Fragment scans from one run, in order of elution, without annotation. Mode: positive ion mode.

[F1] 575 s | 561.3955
m/z: 150.0964 152.0535 182.9386 184.0760 234.9791 291.2207 337.1355 344.2556 363.3847 375.2727 431.2440 495.2391 508.2286 561.3948
RA: 4 4 4 10 4 5 4 6 5 6 5 5 7 100

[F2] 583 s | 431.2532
m/z: 49.9429 93.0729 95.0869 112.9991 169.0244 170.0337 175.1139 211.9714 232.0566 251.1446 302.1353 352.8144 429.3178 429.4280
RA: 5 5 6 24 46 5 6 5 5 5 5 5 100 5

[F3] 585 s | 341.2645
m/z: 91.0512 144.0482 161.9807 195.9907 197.1278 240.2665 252.0591 255.9940 264.1879 275.0961 292.0964 299.9213 339.2958 341.2655
RA: 8 9 7 6 7 10 6 6 6 7 6 8 9 100

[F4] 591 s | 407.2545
m/z: 104.0714 112.9993 135.0787 136.0693 169.0253 170.0273 172.9558 177.1136 184.0706 203.1088 211.9165 241.9438 250.7826 254.0291
RA: 10 99 10 11 100 22 10 10 16 10 11 10 10 11

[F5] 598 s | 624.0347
m/z: 393.9689 455.9850 475.9908 477.9882 540.0045 558.0138 622.0289 624.0315
RA: 6 4 3 7 14 5 100 3

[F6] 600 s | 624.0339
m/z: 393.9693 413.9743 455.9841 475.9917 477.9886 540.0043 558.0151 622.0277
RA: 3 3 4 4 5 11 4 100

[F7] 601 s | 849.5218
m/z: 113.0006 129.1030 130.0624 136.0733 137.1333 169.0253 170.0238 187.0347 201.1257 313.2710 313.3214 314.2774 407.2521 408.2553
RA: 11 13 10 14 8 100 9 12 8 94 13 20 45 18

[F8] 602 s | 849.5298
m/z: 113.0006 120.0806 129.1015 136.0750 146.0628 159.0910 169.0269 199.0781 313.2743 314.2774 315.2791 407.2585 408.2579 473.2807
RA: 14 10 7 10 6 12 79 6 100 18 6 22 9 7

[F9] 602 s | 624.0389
m/z: 415.9743 475.9957 477.9920 540.0092 558.0206 622.0341 624.0380
RA: 4 4 6 14 6 100 3

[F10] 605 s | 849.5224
m/z: 112.9978 120.0805 129.0998 136.0763 169.0247 170.0290 184.0709 187.0369 258.1455 313.2719 314.2750 324.2599 407.2516 408.2564
RA: 14 18 8 10 100 9 11 20 7 83 23 8 31 26

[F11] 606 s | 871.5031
m/z: 112.9994 129.1012 159.0901 169.0248 211.1447 213.0844 226.1191 240.1344 313.2720 339.2907 447.2451 448.2499 449.2427 492.2281
RA: 6 14 20 34 8 8 7 7 31 12 100 13 11 9

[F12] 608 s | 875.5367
m/z: 112.9996 129.1033 169.0248 201.1254 313.2714 314.2738 337.2717 339.2864 340.2903 407.2567 433.2685 435.2860 447.2484 449.2475
RA: 17 13 100 12 53 11 13 58 17 24 15 11 56 15

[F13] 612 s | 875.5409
m/z: 113.0003 120.0788 129.1004 169.0256 170.0272 187.0367 313.2715 314.2785 339.2878 340.2911 341.3011 407.2538 433.2699 447.2475
RA: 15 12 14 100 9 17 99 14 62 20 14 21 17 28

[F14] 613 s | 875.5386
m/z: 113.0003 169.0247 170.0276 187.0375 313.2730 313.3188 314.2724 339.2870 340.2911 341.3035 407.2500 433.2690 447.2458 448.2544
RA: 17 100 7 10 88 7 16 63 14 9 18 18 13 7

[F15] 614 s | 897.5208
m/z: 120.0772 129.1000 134.9800 136.0735 169.0243 197.1236 339.2884 433.2691 447.2472 448.2493 473.2627 474.2636 475.2732 559.3575
RA: 10 11 14 18 50 10 65 25 93 11 100 24 23 13

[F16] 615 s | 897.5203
m/z: 113.0013 134.9803 169.0258 173.1311 187.0368 265.2480 339.2878 340.2951 433.2742 447.2466 448.2491 473.2635 474.2626 475.2716
RA: 19 11 54 11 16 14 76 11 17 62 26 100 30 19

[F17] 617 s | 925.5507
m/z: 120.0792 129.1007 134.9800 136.0776 339.2871 365.3085 473.2617 474.2657 475.2757 476.2810
RA: 5 8 6 5 11 4 100 34 23 6

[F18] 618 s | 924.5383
m/z: 120.0808 134.9806 339.2865 340.2928 473.2635 474.2657 475.2769 476.2806
RA: 3 5 8 4 100 26 18 5

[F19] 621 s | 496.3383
m/z: 112.9994 156.9609 169.0249 170.0296 184.0744 187.0356 322.3467 323.3482 339.2871 340.2943 340.3551 341.3038 463.2171 464.2241
RA: 29 28 97 25 16 22 81 28 100 23 18 18 18 20

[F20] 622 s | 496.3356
m/z: 112.9972 155.0081 156.9594 169.0232 184.0686 187.0348 322.3445 323.3423 339.2850 340.2871 340.3520 341.3025 463.2136 464.2215
RA: 43 14 38 86 34 17 49 13 100 31 33 24 42 15

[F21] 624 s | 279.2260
m/z: 93.0705 95.0834 107.0851 109.0993 110.1274 121.0253 121.0971 123.1148 131.0825 137.1257 149.0188 151.0280 173.1282 179.0817
RA: 19 72 13 20 13 14 20 27 27 19 100 14 17 14

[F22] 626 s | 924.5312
m/z: 129.1012 134.9784 159.0892 339.2837 379.2708 471.2339 473.2573 474.2591 475.2692 476.2779
RA: 4 8 3 7 3 3 100 30 16 4

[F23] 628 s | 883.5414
m/z: 120.0792 129.1012 143.1153 169.0239 301.1136 339.2894 342.3050 388.1544 433.2691 435.2864 473.2630 474.2711 522.3290 684.3024
RA: 10 28 12 100 10 13 10 10 19 11 25 12 10 11

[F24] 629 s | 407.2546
m/z: 95.0858 109.0990 112.9988 113.9634 125.0956 139.0137 139.0465 146.1770 169.0242 170.0273 187.0861 191.1785 209.1620 364.0935
RA: 6 12 95 6 6 9 8 7 100 6 7 6 7 6

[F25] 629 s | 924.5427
m/z: 129.1033 134.9817 136.0723 169.0240 339.2910 473.2625 474.2644 475.2765 476.2775
RA: 4 5 4 3 6 100 26 26 5

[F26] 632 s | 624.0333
m/z: 393.9687 415.9716 475.9915 477.9866 540.0035 558.0151 622.0284 624.0325
RA: 4 3 3 5 12 4 100 3

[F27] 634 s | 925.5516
m/z: 129.1002 134.9810 159.0918 169.0237 339.2859 341.3007 351.9415 453.2336 473.2628 473.3229 474.2679 475.2761 476.2813 744.8987
RA: 6 4 5 4 12 4 4 4 100 4 29 37 7 4

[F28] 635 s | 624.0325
m/z: 393.9677 455.9867 475.9913 477.9883 540.0049 558.0153 622.0284
RA: 3 3 3 6 13 4 100

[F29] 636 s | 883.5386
m/z: 120.0793 129.1005 130.1028 143.1177 169.0254 169.0957 187.0337 305.9691 329.1102 339.2892 433.2710 473.2607 474.2626 475.2810
RA: 26 20 20 18 89 18 20 18 19 32 24 100 51 41

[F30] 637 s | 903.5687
m/z: 94.9896 112.9979 129.1003 136.0754 169.0253 187.0355 339.2885 340.2924 341.3020 433.2664 434.2690 435.2828 473.2582 495.2441
RA: 7 11 7 7 100 16 88 27 37 29 7 16 8 9

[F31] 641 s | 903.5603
m/z: 112.9962 141.0987 169.0221 170.0277 187.0331 339.2822 340.2865 341.2968 342.3006 433.2653 434.2670 435.2805 447.2450 495.2369
RA: 9 7 100 10 19 69 14 47 14 35 10 14 7 9

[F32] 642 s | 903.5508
m/z: 112.9970 117.0864 169.0218 170.0246 187.0327 339.2819 339.3276 340.2872 341.2979 342.3036 433.2622 435.2774 495.2348 497.2452
RA: 10 6 100 9 11 58 8 13 26 14 18 16 10 9

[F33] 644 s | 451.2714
m/z: 94.9871 95.0821 111.1127 112.9971 123.1139 135.1141 169.0219 170.0260 187.0317 265.2452 339.2823 340.2840 341.2962 342.2979
RA: 5 5 4 59 4 4 100 4 12 5 89 16 31 5

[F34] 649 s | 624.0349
m/z: 331.9545 393.9732 415.9732 475.9936 477.9915 540.0091 558.0181 622.0329
RA: 4 4 3 4 6 13 4 100

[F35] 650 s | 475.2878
m/z: 109.1034 134.9831 169.0287 209.0213 210.0212 339.2936 340.3002 341.3112 342.3141 365.3122 367.1940 455.2567 473.2742 475.2873
RA: 10 50 15 18 11 32 16 56 19 10 14 12 72 100

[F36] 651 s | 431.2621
m/z: 70.9758 113.0010 136.0073 139.0776 158.9752 160.9754 169.0281 181.2203 188.0020 191.0129 198.0821 275.0328 283.1434 329.1677
RA: 12 100 13 10 13 13 78 11 10 13 12 16 10 10

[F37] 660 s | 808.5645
m/z: 146.9795 184.0681 358.1507 479.2453 481.2565 603.5170 623.4874 625.4998 626.5059 627.5164 747.4805 749.4932 751.5117 808.5626
RA: 100 40 25 34 23 25 32 24 19 21 24 28 21 54

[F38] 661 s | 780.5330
m/z: 146.9773 184.0681 441.2231 453.2224 479.2404 497.2484 498.2540 577.5043 597.4705 598.4709 599.4818 721.4583 723.4765 780.5351
RA: 100 34 16 19 44 81 27 16 40 29 24 46 25 56

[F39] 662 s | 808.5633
m/z: 146.9778 184.0685 239.9473 358.1461 479.2371 480.2404 603.5197 623.4910 625.5003 626.5158 627.5205 749.4901 806.5532 808.5648
RA: 100 68 16 19 32 16 17 23 22 19 15 26 37 47

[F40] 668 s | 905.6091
m/z: 113.0018 169.0295 187.0404 188.0433 339.2969 340.3007 341.3125 342.3154 343.3175 433.2823 435.2971 436.3010 475.2938 497.2764
RA: 11 81 10 5 12 6 100 24 6 6 35 12 9 6

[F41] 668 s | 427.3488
m/z: 103.0042 113.0028 138.1375 169.0296 169.0794 177.1740 179.0443 226.0461 231.0527 313.2819 313.3184 314.2876 332.6844 427.3502
RA: 5 21 5 12 6 6 6 6 6 23 5 7 6 100

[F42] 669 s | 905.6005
m/z: 113.0000 169.0277 170.0307 187.0386 187.0699 339.2941 341.3082 342.3129 435.2918 435.3560 436.2966 457.2761 469.2461 475.2902
RA: 13 100 9 11 4 14 85 24 25 4 9 5 4 7

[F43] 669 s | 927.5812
m/z: 134.9838 341.3083 342.3116 473.2707 474.2737 475.2856 476.2876 477.2917 497.2692
RA: 5 9 3 12 7 100 27 3 4

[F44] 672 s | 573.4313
m/z: 113.0014 152.0544 173.1341 177.1056 197.1193 218.9153 225.0577 272.9203 317.0799 319.1846 341.3052 415.2703 542.3149 573.4324
RA: 4 4 5 4 4 4 4 6 4 4 9 6 4 100

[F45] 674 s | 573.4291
m/z: 103.0716 118.1271 158.9809 212.9122 245.9416 257.1169 290.9266 313.8588 319.1869 337.2081 341.3046 467.1574 504.1909 573.4304
RA: 4 4 4 4 3 4 6 12 4 4 10 4 4 100

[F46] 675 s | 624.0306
m/z: 477.9847 540.0027 558.0115 622.0266
RA: 6 11 4 100

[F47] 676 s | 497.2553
m/z: 112.9988 124.9348 156.9606 169.0231 184.0693 187.0341 212.9865 341.3003 342.3004 463.2124 465.2279 466.2303 495.2397 497.2534
RA: 9 8 44 21 4 5 8 17 5 6 48 9 6 100

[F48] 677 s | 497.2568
m/z: 112.9979 124.9351 156.9611 169.0244 212.9853 339.2851 341.3011 342.3051 463.2233 465.2296 466.2360 467.2325 495.2378 497.2568
RA: 11 6 51 22 18 4 36 10 5 44 14 4 11 100

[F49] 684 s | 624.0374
m/z: 393.9732 475.9977 477.9928 540.0098 558.0191 622.0347
RA: 4 3 5 15 6 100

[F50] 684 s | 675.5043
m/z: 130.9761 139.0523 223.1374 251.0725 321.2440 336.1741 337.1772 337.2331 342.6868 349.1790 369.2160 371.2355 594.7661 675.5051
RA: 6 4 4 6 7 4 4 5 4 4 5 4 4 100

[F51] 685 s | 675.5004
m/z: 213.0436 252.0820 255.0661 309.1622 336.1759 361.1710 364.6587 367.2483 413.7405 475.2864 481.2596 518.9767 520.2455 675.5002
RA: 4 6 5 5 8 6 5 5 4 6 4 5 5 100

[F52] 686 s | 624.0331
m/z: 393.9686 455.9847 475.9922 477.9887 540.0063 558.0132 622.0289 624.0311
RA: 3 4 4 6 15 5 100 4

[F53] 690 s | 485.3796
m/z: 156.9678 169.0254 170.9902 172.9897 187.9843 259.9386 269.1379 280.2700 335.0070 339.2240 354.3020 368.2127 454.4327 485.3785
RA: 5 5 4 3 3 4 4 3 4 6 3 7 4 100

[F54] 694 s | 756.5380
m/z: 124.9965 146.9773 184.0695 185.0720 239.2303 441.2323 473.2588 475.2689 551.4955 573.4714 697.4681 698.4702 754.5252 756.5380
RA: 4 30 100 9 4 3 4 4 8 16 13 6 3 13

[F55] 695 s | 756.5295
m/z: 146.9764 169.0180 184.0669 185.0669 381.2938 551.4855 573.4662 697.4544 698.4595 699.4620 756.5361
RA: 23 6 100 5 3 6 6 9 5 5 10

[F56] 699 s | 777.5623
m/z: 120.0765 129.1012 146.9799 184.0697 216.1339 328.1339 342.1140 369.2971 497.2573 557.3790 597.4741 598.4839 721.4734 777.5609
RA: 13 25 13 31 9 8 10 10 25 8 10 10 11 100

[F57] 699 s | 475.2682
m/z: 112.9946 134.9772 169.0204 176.9876 209.0144 251.0406 307.1022 341.2950 342.3019 363.1603 367.3090 381.2875 473.2506 475.2680
RA: 5 33 7 10 10 10 10 65 8 7 6 20 7 100

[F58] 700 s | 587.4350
m/z: 129.1041 181.0652 197.1066 204.9669 226.9444 235.7971 271.1370 284.1172 286.1225 299.1306 300.1330 475.9739 558.0008 587.4341
RA: 3 4 3 4 5 3 6 3 3 36 9 3 4 100

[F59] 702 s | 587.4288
m/z: 177.1584 242.9365 269.1126 271.1400 299.1275 300.1342 301.1356 332.7919 431.2096 476.2665 478.3058 558.0060 585.3223 587.4298
RA: 3 4 5 4 34 9 4 3 3 3 3 4 3 100

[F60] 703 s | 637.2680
m/z: 147.1081 175.0122 239.0297 337.0043 338.0093 393.0613 394.0677 469.0972 497.2293 525.1508 526.1539 581.2094 582.2106 637.2651
RA: 17 8 8 33 9 37 14 8 10 41 18 100 34 50

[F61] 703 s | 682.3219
m/z: 321.2206 336.9987 338.0099 393.0604 394.0591 497.2273 525.1478 527.1691 581.2095 582.2114 637.2717 638.2671 639.2657 682.3207
RA: 16 31 11 22 14 12 13 10 100 32 57 36 10 12

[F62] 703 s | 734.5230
m/z: 124.9941 159.1206 184.0616 184.0927 185.0636
RA: 6 3 100 4 14

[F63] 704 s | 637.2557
m/z: 147.1043 239.0283 260.9691 336.9956 338.0012 393.0549 394.0596 469.0793 525.1381 526.1406 581.1973 582.1998 583.2054 637.2555
RA: 10 6 4 45 7 41 9 16 42 14 100 39 10 34

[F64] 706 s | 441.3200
m/z: 112.9923 152.0417 163.9755 169.0153 176.9792 180.0244 219.0486 237.1169 244.9365 284.9467 324.1629 424.3121 439.1827 441.3189
RA: 7 7 6 10 6 7 6 6 6 6 6 6 6 100

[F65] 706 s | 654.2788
m/z: 147.1117 331.1469 336.9956 338.0041 384.1988 393.0546 525.1360 526.1426 581.1952 582.2024 583.2124 637.2567 638.2643 639.2655
RA: 11 11 23 11 11 32 28 16 100 35 14 76 29 14

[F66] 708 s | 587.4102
m/z: 132.0976 137.9922 201.0140 217.0625 243.0030 263.0518 299.1216 300.1288 327.1168 327.2091 436.7745 546.8464 557.9955 587.4103
RA: 5 5 5 6 5 5 8 12 6 6 9 7 7 100

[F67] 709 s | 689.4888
m/z: 159.0905 314.1397 330.1650 339.1882 355.8872 389.7890 467.8860 477.9492 497.2473 512.9238 525.6612 593.2399 687.1270 689.4878
RA: 6 6 6 5 6 6 7 7 7 6 7 6 5 100

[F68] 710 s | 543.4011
m/z: 99.9735 141.0828 171.1030 184.0647 199.1203 203.0666 242.9429 341.7580 425.2534 468.3289 478.3190 496.3577 512.0057 543.3983
RA: 4 4 4 4 4 6 4 4 4 4 4 4 4 100

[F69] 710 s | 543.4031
m/z: 112.9956 125.0960 133.0191 149.1238 151.1014 173.0130 203.0597 244.9474 253.9607 258.2392 258.9136 326.0055 423.0421 543.4030
RA: 4 3 3 5 3 3 5 3 3 3 3 3 3 100

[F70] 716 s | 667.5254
m/z: 131.0529 138.0855 170.1964 188.0040 213.9852 264.9187 268.0989 389.2079 443.4937 449.5086 477.9856 539.9971 622.0209 623.0261
RA: 5 4 4 4 5 4 5 4 5 4 6 15 100 16

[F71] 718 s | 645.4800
m/z: 115.0861 155.9829 172.0286 212.9790 250.0578 301.1565 335.1555 369.2140 403.1599 411.8836 439.3481 493.0071 608.1223 645.4782
RA: 6 8 6 7 6 6 7 6 7 6 6 6 6 100

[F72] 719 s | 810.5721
m/z: 110.0676 120.0744 129.0965 146.9765 184.0661 185.0712 207.9922 241.1305 605.5275 629.5355 749.4839 751.4969 808.5629 810.5777
RA: 9 8 7 9 100 7 13 6 6 7 6 7 10 10

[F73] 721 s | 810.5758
m/z: 124.9950 130.0635 146.9760 184.0674 185.0695 207.9940 252.2649 394.2039 591.6732 625.4958 627.5169 628.5286 629.5299 808.5594
RA: 7 5 9 100 10 6 5 5 7 10 5 6 6 11

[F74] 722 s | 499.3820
m/z: 112.9951 118.9647 156.9597 169.0207 243.0961 243.1983 291.8928 341.2967 342.3081 367.3109 465.2229 466.2243 497.2482 499.3831
RA: 9 4 11 9 4 4 5 24 6 5 6 8 15 100

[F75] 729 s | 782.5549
m/z: 124.9985 146.9796 184.0694 239.2350 577.5090 578.5211 599.4907 600.4952 721.4648 722.4704 723.4826 724.4916 782.5531
RA: 5 41 100 3 13 3 13 6 4 4 16 6 16

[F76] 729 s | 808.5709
m/z: 146.9785 184.0701 185.0724 603.5220 604.5286 605.5245 623.4952 625.5063 626.5126 749.5004 750.5012 751.5140 806.5477 808.5684
RA: 100 54 7 23 13 6 7 60 11 47 9 13 15 73

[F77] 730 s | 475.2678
m/z: 134.9773 158.9679 160.9677 169.0210 209.0101 251.0407 307.1020 341.2922 363.1671 367.3067 379.2932 443.2447 473.2592 475.2657
RA: 24 17 29 20 21 29 36 49 23 16 18 16 33 100

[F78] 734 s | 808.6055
m/z: 146.9850 155.0930 184.0781 429.1790 469.2713 603.5498 604.5543 625.5302 626.5399 627.5534 749.5363 750.5374 751.5338 808.6066
RA: 29 9 100 7 7 12 7 17 12 13 22 8 9 21

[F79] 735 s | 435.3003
m/z: 52.9528 93.9777 94.9930 100.0605 113.0031 114.0040 137.0043 151.0234 163.0227 169.0307 170.0340 213.0509 240.9913 285.3106
RA: 4 5 9 5 83 6 4 5 5 100 12 5 4 5

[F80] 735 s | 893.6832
m/z: 169.0294 184.0784 217.0972 232.9224 257.1968 301.1411 361.1506 363.2188 371.1378 404.0873 606.8357 607.6734 703.8965 893.6815
RA: 17 18 14 12 12 11 11 11 12 13 11 11 11 100

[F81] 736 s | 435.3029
m/z: 94.9926 113.0032 118.9894 121.1042 142.0117 167.1278 169.0320 169.0602 170.0318 171.0346 197.1384 208.9834 242.8632 362.8193
RA: 12 76 5 5 5 4 100 5 12 6 5 5 4 5

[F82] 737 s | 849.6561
m/z: 110.0751 120.0842 129.1000 130.1192 181.1433 226.2014 369.1511 371.2126 371.8294 428.6845 442.7589 661.6431 844.5692 849.6565
RA: 10 19 10 10 11 13 9 11 9 10 10 9 10 100

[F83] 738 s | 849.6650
m/z: 117.1028 136.0820 163.1368 169.1425 203.1244 205.1112 255.1455 266.1722 422.2714 441.2627 504.3695 529.0132 661.6502 849.6711
RA: 7 11 7 12 8 7 7 7 8 7 7 7 9 100

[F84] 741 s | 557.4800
m/z: 175.1536 184.8988 209.0341 216.9306 231.0730 317.8975 319.2848 337.1973 342.1948 352.2589 440.3730 470.3947 476.2505 557.4775
RA: 4 5 4 5 4 5 4 4 4 4 5 4 4 100

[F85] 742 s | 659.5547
m/z: 111.0532 111.1265 115.9729 138.0620 183.1136 188.0340 227.0715 283.1608 284.8358 293.2272 323.2577 497.2971 552.4020 659.5565
RA: 10 11 10 15 10 10 10 10 24 12 10 14 11 100

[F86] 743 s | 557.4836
m/z: 105.0762 165.0500 184.8993 202.0365 228.2521 310.3183 333.0927 417.3617 439.3510 478.3912 497.3084 515.5300 521.9774 557.4849
RA: 4 4 4 4 4 4 4 4 4 4 4 4 4 100

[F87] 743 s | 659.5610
m/z: 159.1052 168.0849 200.1253 204.1039 210.0026 230.1692 239.1030 271.9465 291.2483 330.1121 340.2220 433.0237 519.3058 659.5615
RA: 7 7 9 14 7 7 7 7 8 10 7 7 7 100

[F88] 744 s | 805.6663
m/z: 135.9161 146.9923 152.1323 164.0222 184.0875 203.1938 269.1476 372.9354 475.3265 603.5869 625.5777 747.5403 749.5696 805.6689
RA: 6 9 7 6 23 6 6 6 9 8 10 8 11 100

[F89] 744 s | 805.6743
m/z: 95.0927 136.1120 146.9946 161.1063 184.0904 294.1553 339.3194 601.6912 604.5939 625.5778 747.5630 749.5638 770.8248 805.6750
RA: 5 5 21 5 18 5 7 5 6 9 5 14 5 100

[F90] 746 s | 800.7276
m/z: 101.9235 158.9831 169.2144 184.0901 213.2419 245.1372 257.2720 300.1832 301.3045 329.3427 374.4225 446.8545 515.3735 533.3447
RA: 14 12 19 100 13 13 11 17 27 12 13 13 13 12

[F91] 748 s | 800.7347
m/z: 117.1032 127.0631 133.0983 141.1212 169.2114 184.0935 185.0945 185.1150 257.2708 495.3102 497.3325 503.3862 798.5989 800.7307
RA: 13 13 13 13 15 100 37 14 19 14 24 13 14 18

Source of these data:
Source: Homo sapiens
Mass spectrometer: maXis
Material: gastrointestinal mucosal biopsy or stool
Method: aqueous extract, maXis
Dataset: Human dataset
